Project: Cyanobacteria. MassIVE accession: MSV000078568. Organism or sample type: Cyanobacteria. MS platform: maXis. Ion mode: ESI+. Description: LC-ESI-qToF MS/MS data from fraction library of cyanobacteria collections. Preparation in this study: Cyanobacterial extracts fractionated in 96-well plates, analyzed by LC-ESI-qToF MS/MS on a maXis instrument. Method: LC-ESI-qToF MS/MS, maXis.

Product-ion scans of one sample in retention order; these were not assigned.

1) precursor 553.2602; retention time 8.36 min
MAJOR (above 33% of base peak): [553.256]
MODERATE (8-33%): [165.082 210.069 213.161 229.195 230.133 250.148 255.146 274.142 314.299 339.201 368.214 389.204 431.213 437.256 449.231 551.362]
MINOR (below 8%): [171.058 203.101 220.943 227.118 285.212 382.243 431.511 459.331 483.291 550.294 551.262]

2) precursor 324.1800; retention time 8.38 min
MAJOR (above 33% of base peak): [178.070 324.180]
MODERATE (8-33%): [121.102 152.049 152.080 153.059 163.042 179.074 179.135 230.101 261.224 277.179 277.214 279.231 280.232 286.140]
MINOR (below 8%): [109.103 119.040 149.031 167.147 180.060 181.108 210.139 217.199 231.219 246.134 252.236 280.266]

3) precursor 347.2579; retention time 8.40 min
MAJOR (above 33% of base peak): [345.241 347.254]
MINOR (below 8%): [82.026 95.092 97.063 121.101 124.122 135.083 165.090 173.144 185.135 188.152 189.164 203.175 211.065 217.158 218.127 235.160 270.084 275.237 283.198 301.218 317.167 327.230 329.237 331.268 345.156 345.291]

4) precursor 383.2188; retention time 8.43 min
MAJOR (above 33% of base peak): [172.115 383.215]
MODERATE (8-33%): [116.056 173.115 174.110 381.236 381.288]
MINOR (below 8%): [97.110 112.104 175.150 178.074 181.164 191.121 213.065 220.074 220.121 239.103 248.166 255.089 260.884 282.191 287.235 296.198 300.064 324.327 333.281 342.190 373.207]

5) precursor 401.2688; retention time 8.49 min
MAJOR (above 33% of base peak): [399.211]
MINOR (below 8%): [138.084 158.145 178.123 219.099 257.150 306.048 399.290 401.263]

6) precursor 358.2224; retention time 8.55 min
MAJOR (above 33% of base peak): [358.220]
MODERATE (8-33%): [152.050 178.068 179.073 324.178 325.179 326.189 356.204]
MINOR (below 8%): [101.078 113.057 129.075 157.083 164.053 166.068 181.100 192.090 215.054 218.102 226.951 230.095 231.133 232.115 244.111 246.035 327.189 328.199 355.244 355.332]

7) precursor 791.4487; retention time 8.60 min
MAJOR (above 33% of base peak): [791.447]
MODERATE (8-33%): [448.192]
MINOR (below 8%): [121.068 132.094 141.052 155.089 159.118 171.118 219.136 226.958 239.092 291.240 311.202 366.221 366.253 382.238 399.211 400.211 404.236 416.228 448.046 450.223 486.715 575.947 633.762 661.362 789.430 789.476]

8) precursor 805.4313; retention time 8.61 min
MAJOR (above 33% of base peak): [805.425]
MODERATE (8-33%): [234.094 234.124 288.131 318.112 388.137 396.204 398.229 803.448]
MINOR (below 8%): [131.082 145.101 164.082 167.075 202.122 281.974 287.165 289.168 290.137 300.137 356.160 380.215 430.189 464.180 472.446 617.163 749.368 750.354 803.485]

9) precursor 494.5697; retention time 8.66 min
MAJOR (above 33% of base peak): [494.567]
MODERATE (8-33%): [220.943 435.244 492.238]
MINOR (below 8%): [145.017 155.082 156.110 162.980 215.183 224.170 228.175 230.121 241.115 249.158 268.301 270.313 288.927 301.221 345.727 376.236 380.288 421.221 424.888 437.297 461.368 489.551 491.383 492.541]

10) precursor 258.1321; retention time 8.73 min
MAJOR (above 33% of base peak): [97.098 99.082 105.073 110.040 117.090 121.062 121.101 125.095 129.085 129.125 133.060 159.138 160.161 163.147 178.067 182.031 187.992 201.188 201.880 216.138 219.207 232.048 240.149 240.269 241.158 253.160 256.259 258.130]

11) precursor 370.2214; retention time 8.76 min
MAJOR (above 33% of base peak): [370.219]
MODERATE (8-33%): [156.138 172.114 173.117 266.155 301.210 305.241 368.422]
MINOR (below 8%): [95.098 105.070 107.085 121.061 149.137 155.086 157.133 167.188 174.106 191.109 203.186 208.031 209.164 262.085 267.021 273.150 297.271 302.216 309.212 327.222]

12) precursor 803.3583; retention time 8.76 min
MAJOR (above 33% of base peak): [432.141 433.145 434.139]
MODERATE (8-33%): [435.143 436.138]
MINOR (below 8%): [172.113 191.143 231.041 233.037 268.027 310.240 318.110 324.198 357.225 398.229 400.179 400.257 401.229 430.909 438.140 439.132 464.188 799.562 800.444 801.382]

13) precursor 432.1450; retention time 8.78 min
MAJOR (above 33% of base peak): [432.142]
MODERATE (8-33%): [226.952]
MINOR (below 8%): [120.082 131.084 143.093 145.024 151.112 153.098 158.963 176.110 183.115 190.054 196.976 221.154 231.041 232.108 248.144 261.257 265.102 292.286 328.076 352.165 365.265 386.832 393.207 395.198 417.942 430.252]

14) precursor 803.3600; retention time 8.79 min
MAJOR (above 33% of base peak): [172.113 287.164 318.117 344.257 366.236 368.200 398.222 399.232 432.141 433.146 434.140 464.183 785.459 786.461 789.430 800.560]
MODERATE (8-33%): [173.081 187.092 243.190 267.216 312.150 326.168 336.250 338.163 367.245 432.206 436.136 463.186]

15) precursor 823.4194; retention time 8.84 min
MAJOR (above 33% of base peak): [823.412]
MODERATE (8-33%): [129.990 158.965 187.108 209.040 210.926 226.048 243.121 257.149 273.118 289.100 304.139 306.155 320.856 334.211 339.812 341.303 346.174 362.272 431.175 443.218 457.161 458.072 479.212 536.883 550.839 625.301 774.412]

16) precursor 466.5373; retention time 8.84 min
MAJOR (above 33% of base peak): [466.531]
MODERATE (8-33%): [189.093 326.219 463.297 463.399]
MINOR (below 8%): [176.081 197.138 198.131 226.956 242.285 249.154 269.149 335.293 351.292 362.200 364.192 377.197 380.311 399.224 428.217 429.338 433.298 463.258 463.776 464.317]

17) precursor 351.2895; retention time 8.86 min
MAJOR (above 33% of base peak): [303.263 351.286]
MODERATE (8-33%): [302.257 349.181]
MINOR (below 8%): [109.102 131.034 137.131 149.022 157.088 163.121 180.115 189.016 190.121 205.159 217.157 282.309 283.167 287.233 293.283 295.183 304.264 311.896 312.948 333.269 335.315 348.280 349.220 349.273]

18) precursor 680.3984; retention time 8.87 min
MAJOR (above 33% of base peak): [351.284 680.394]
MODERATE (8-33%): [336.224 352.288 484.315 610.314]
MINOR (below 8%): [97.100 175.108 175.142 194.123 268.177 282.180 295.192 314.277 332.260 341.027 392.322 400.228 402.227 420.219 493.370 513.942 538.327 611.318 621.311 661.380 676.856 677.430]

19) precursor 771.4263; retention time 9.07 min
MAJOR (above 33% of base peak): [771.416]
MODERATE (8-33%): [150.103 158.964 160.126 177.073 194.118 224.125 226.949 241.106 311.932 327.239 356.164 357.174 364.226 366.186 367.256 392.225 396.196 416.231 421.224 431.175 499.259 550.349 557.944 715.360 729.480 768.463 769.432]

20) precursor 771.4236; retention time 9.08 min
MAJOR (above 33% of base peak): [771.420]
MODERATE (8-33%): [131.082 226.949 320.203 324.194 356.165 362.921 366.182 388.191 397.203 430.912 566.881 715.337 768.449 769.439]
MINOR (below 8%): [140.079 174.082 189.052 280.258 357.164 393.243 445.139 448.205 493.296 634.879 755.773 767.464 768.497]

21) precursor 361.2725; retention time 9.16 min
MAJOR (above 33% of base peak): [361.270]
MODERATE (8-33%): [158.964 226.952 327.188 359.250]
MINOR (below 8%): [97.065 114.037 119.083 139.045 149.024 149.057 167.109 194.126 214.173 240.028 243.125 247.151 252.881 261.145 280.919 285.289 294.943 309.126 341.308 358.210 359.128]

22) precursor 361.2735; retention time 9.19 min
MAJOR (above 33% of base peak): [361.271]
MODERATE (8-33%): [158.963 226.955]
MINOR (below 8%): [51.034 119.076 121.079 134.100 135.081 140.046 151.053 152.053 167.037 167.083 185.129 186.219 229.165 249.110 255.173 261.068 267.168 273.200 281.182 285.278 318.082 328.221 341.201 350.263 359.160]

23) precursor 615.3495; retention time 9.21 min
MAJOR (above 33% of base peak): [615.341]
MODERATE (8-33%): [559.265 595.360 613.343]
MINOR (below 8%): [107.048 144.103 184.972 185.094 192.996 204.041 226.108 231.103 243.233 248.169 277.158 295.093 336.186 393.168 454.221 481.874 528.314 541.333 550.335 568.367 570.328 610.829 612.335 612.420]

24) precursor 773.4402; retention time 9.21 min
MAJOR (above 33% of base peak): [771.491 773.435]
MODERATE (8-33%): [121.046 151.144 175.108 226.959 227.952 245.112 254.158 284.116 287.143 300.134 314.153 366.236 368.203 369.268 386.202 396.196 430.189 432.210 717.365 770.428]
MINOR (below 8%): [119.088 184.072 296.123 430.914 492.430 771.438]

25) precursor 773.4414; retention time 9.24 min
MAJOR (above 33% of base peak): [773.433]
MODERATE (8-33%): [771.472]
MINOR (below 8%): [148.073 226.951 241.157 300.140 338.222 344.252 353.229 357.173 364.227 366.181 366.239 368.201 384.181 398.160 416.221 430.180 430.918 431.187 432.197 434.187 494.570 498.893 566.884 634.868 717.369 771.567]

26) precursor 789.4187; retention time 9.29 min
MAJOR (above 33% of base peak): [789.412]
MODERATE (8-33%): [174.087 184.077 191.137 197.138 218.103 259.097 315.210 322.213 323.153 366.304 374.232 398.224 410.264 416.223 425.221 428.317 432.215 466.533 517.075 617.484 647.412 651.394 733.362 746.785 785.540 786.514 787.456]

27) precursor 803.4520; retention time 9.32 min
MAJOR (above 33% of base peak): [743.428 803.444]
MODERATE (8-33%): [158.063 161.052 204.129 219.101 229.123 240.150 246.048 368.197 369.220 384.226 389.283 409.253 432.206 444.221 460.193 464.236 499.265 615.750 745.442 799.483 800.535 801.538]
MINOR (below 8%): [148.070 226.941 353.235 399.162]

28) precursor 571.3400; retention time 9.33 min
MAJOR (above 33% of base peak): [571.336]
MODERATE (8-33%): [366.239 569.314]
MINOR (below 8%): [119.082 137.062 139.134 157.103 159.118 165.118 174.088 211.051 230.194 233.120 241.139 285.182 295.113 300.148 301.135 336.249 369.373 371.188 398.198 398.252 400.213 400.296 425.258 514.030 555.273]

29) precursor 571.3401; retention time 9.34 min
MAJOR (above 33% of base peak): [571.338]
MODERATE (8-33%): [174.085 366.246 569.311]
MINOR (below 8%): [136.929 141.056 170.104 179.214 213.938 215.072 226.066 241.152 261.135 265.191 287.208 306.268 306.898 343.680 354.257 374.212 375.911 377.213 387.714 398.214 399.281 424.216 450.303 486.240]

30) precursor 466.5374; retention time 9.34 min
MAJOR (above 33% of base peak): [466.534]
MODERATE (8-33%): [181.071 242.288 329.181]
MINOR (below 8%): [165.085 177.092 189.019 230.025 238.136 252.091 265.142 265.957 268.311 269.306 285.249 319.137 328.099 331.170 348.248 356.155 359.125 362.838 463.278]

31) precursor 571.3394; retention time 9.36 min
MAJOR (above 33% of base peak): [571.335]
MODERATE (8-33%): [430.914 569.316]
MINOR (below 8%): [109.068 131.075 150.130 171.115 174.085 201.101 220.075 242.139 249.261 277.139 281.142 304.223 343.163 362.928 366.247 371.149 398.269 403.259 436.981 441.247 505.315 556.295 566.329 567.196 568.358]

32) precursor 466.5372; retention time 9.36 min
MAJOR (above 33% of base peak): [466.534]
MODERATE (8-33%): [242.284]
MINOR (below 8%): [171.081 235.203 260.884 283.195 292.191 299.162 314.846 326.223 328.932 332.798 338.069 361.111 362.910 424.220 463.293 464.304 464.776]

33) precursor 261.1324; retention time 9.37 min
MAJOR (above 33% of base peak): [261.131]
MODERATE (8-33%): [259.281]
MINOR (below 8%): [148.033 164.934 172.114 188.057 199.166 205.120 208.141 230.133 259.090 259.126]

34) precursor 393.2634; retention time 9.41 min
MAJOR (above 33% of base peak): [393.262]
MINOR (below 8%): [120.985 130.045 151.068 153.056 158.957 160.083 161.024 162.168 195.123 202.090 214.168 220.993 241.864 250.145 253.233 287.188 293.315 295.148 306.832 325.060 327.947 336.676 359.242 375.155 387.718 391.204 391.281]

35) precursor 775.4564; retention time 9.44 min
MAJOR (above 33% of base peak): [775.452]
MODERATE (8-33%): [148.074 366.242 416.224 432.197 773.439]
MINOR (below 8%): [129.989 137.097 184.088 211.121 239.141 241.159 296.134 303.165 313.153 360.249 367.214 368.205 369.208 386.207 398.205 405.201 433.205 462.788 529.252 771.479 772.424 772.490]

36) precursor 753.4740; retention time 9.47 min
MAJOR (above 33% of base peak): [376.227 709.383 710.384 711.379 753.469]
MODERATE (8-33%): [133.101 141.069 143.086 157.102 159.118 169.100 177.072 211.148 244.170 246.138 262.161 277.156 344.194 344.256 377.237 416.218 654.400 694.332 712.382 721.465 750.411 750.489 751.451]

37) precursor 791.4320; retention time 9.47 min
MAJOR (above 33% of base peak): [791.423]
MODERATE (8-33%): [135.079 141.094 149.095 172.113 184.069 222.095 226.952 257.146 275.118 322.220 336.223 341.216 352.218 383.138 386.226 414.151 417.235 448.193 521.442 547.366 564.403 709.362 719.469 720.505 736.378 787.438 788.511]

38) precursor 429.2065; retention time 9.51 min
MAJOR (above 33% of base peak): [218.103 429.206]
MODERATE (8-33%): [226.952]
MINOR (below 8%): [97.106 116.049 135.005 153.086 158.963 160.091 172.111 185.943 196.003 219.101 228.951 252.063 290.914 291.882 306.198 346.127 350.271 363.247 382.317 386.226 395.310 405.806 415.242 426.770 427.285]

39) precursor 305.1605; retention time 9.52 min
MAJOR (above 33% of base peak): [305.158]
MINOR (below 8%): [90.973 109.100 137.132 147.810 149.096 184.883 205.154 217.196 219.169 235.130 236.080 243.206 261.222 265.204 273.895 303.065 303.102 303.231]

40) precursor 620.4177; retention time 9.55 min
MAJOR (above 33% of base peak): [366.246 398.213 620.413]
MODERATE (8-33%): [161.138 189.105 221.114 222.098 246.085 276.149 285.208 343.226 354.946 361.183 367.241 384.183 400.166 431.195 455.338 553.328 555.399 556.366 557.347 560.387 585.438 586.850 603.357 617.952 618.425]

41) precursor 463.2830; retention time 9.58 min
MAJOR (above 33% of base peak): [129.988 169.194 224.123 235.115 242.301 256.962 269.179 276.169 299.204 329.241 330.240 365.303 393.208 416.923 431.085 441.331 443.366 460.458]

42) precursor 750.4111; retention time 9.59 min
MAJOR (above 33% of base peak): [709.380 710.379 711.383]
MODERATE (8-33%): [416.221 693.345 712.380]
MINOR (below 8%): [93.068 174.091 183.125 184.075 211.148 212.148 226.171 248.175 322.167 327.223 328.229 329.239 359.256 454.243 479.363 495.593 567.363 653.324 694.385 709.140 709.569 713.382]

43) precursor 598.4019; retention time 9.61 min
MAJOR (above 33% of base peak): [595.383 598.398]
MODERATE (8-33%): [226.952 528.336 595.906 596.401]
MINOR (below 8%): [190.178 195.114 235.136 270.984 292.096 306.908 327.025 357.213 371.088 384.202 428.209 429.054 459.292 461.260 465.931 487.298 487.333 509.338 551.304 551.391 562.868 596.344]

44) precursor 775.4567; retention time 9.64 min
MAJOR (above 33% of base peak): [775.450]
MODERATE (8-33%): [272.155 366.246 400.211 432.196 590.321 772.505 773.442]
MINOR (below 8%): [135.063 146.112 175.116 184.069 200.957 201.109 203.186 216.979 226.953 279.124 317.213 345.150 358.235 367.244 373.219 501.321 584.259 589.669 720.361 747.567]

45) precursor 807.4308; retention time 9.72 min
MAJOR (above 33% of base peak): [807.422]
MODERATE (8-33%): [174.091 226.947 366.238 384.204 398.212 430.913 431.190 432.203 433.202]
MINOR (below 8%): [105.070 149.086 184.064 197.015 219.089 233.159 336.224 352.233 367.265 368.201 399.224 416.305 465.163 466.168 466.563 665.920 803.507 805.544]

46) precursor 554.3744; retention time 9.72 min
MAJOR (above 33% of base peak): [554.373]
MODERATE (8-33%): [151.122 188.101 205.111 206.127 221.138 298.171 322.209 385.190 394.677 455.733 458.222 466.086 471.295 491.446 509.243 543.881 551.359 551.643 551.700 551.893 552.351 552.391 552.636]
MINOR (below 8%): [217.081 226.952 350.879 519.816]

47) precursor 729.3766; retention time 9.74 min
MAJOR (above 33% of base peak): [624.300 625.302 626.308 727.456]
MODERATE (8-33%): [224.114 226.956 324.909 390.220 533.241 725.638 729.369]
MINOR (below 8%): [158.963 199.099 213.269 227.943 243.066 257.157 271.207 272.158 321.235 330.254 393.259 412.234 417.857 433.336 492.899 663.406 727.617]

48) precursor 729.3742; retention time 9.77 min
MAJOR (above 33% of base peak): [624.299 625.303]
MODERATE (8-33%): [626.307 627.308 727.459 729.369]
MINOR (below 8%): [51.070 106.072 165.117 184.072 191.113 193.121 224.110 226.947 245.146 256.984 269.169 275.121 295.206 374.208 454.837 524.382 533.247 593.818 624.934 625.750 628.315 726.491]

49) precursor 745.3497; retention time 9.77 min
MAJOR (above 33% of base peak): [640.272 641.276 709.379]
MODERATE (8-33%): [416.222 642.281 745.343]
MINOR (below 8%): [95.056 121.070 122.095 179.070 188.019 217.193 219.133 226.947 243.979 313.273 326.719 332.163 344.256 345.264 368.229 398.307 415.233 643.294 677.805 685.569 708.816 742.444]

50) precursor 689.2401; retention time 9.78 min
MAJOR (above 33% of base peak): [250.074 689.231]
MODERATE (8-33%): [133.063 147.088 172.113 251.077 344.260 687.418]
MINOR (below 8%): [173.120 217.102 218.097 220.925 228.118 245.193 247.207 252.072 256.206 280.895 306.905 330.236 340.129 341.128 357.196 358.099 359.215 402.197 408.178 457.281]

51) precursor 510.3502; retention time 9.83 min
MAJOR (above 33% of base peak): [508.582 510.350]
MODERATE (8-33%): [107.081 210.101 257.125 306.895 374.874 475.279 507.320 507.808 508.318]
MINOR (below 8%): [122.060 178.095 284.298 287.080 314.243 327.205 342.176 345.246 361.717 372.074 378.304 403.208 408.774 421.221 464.515 507.225 507.867]
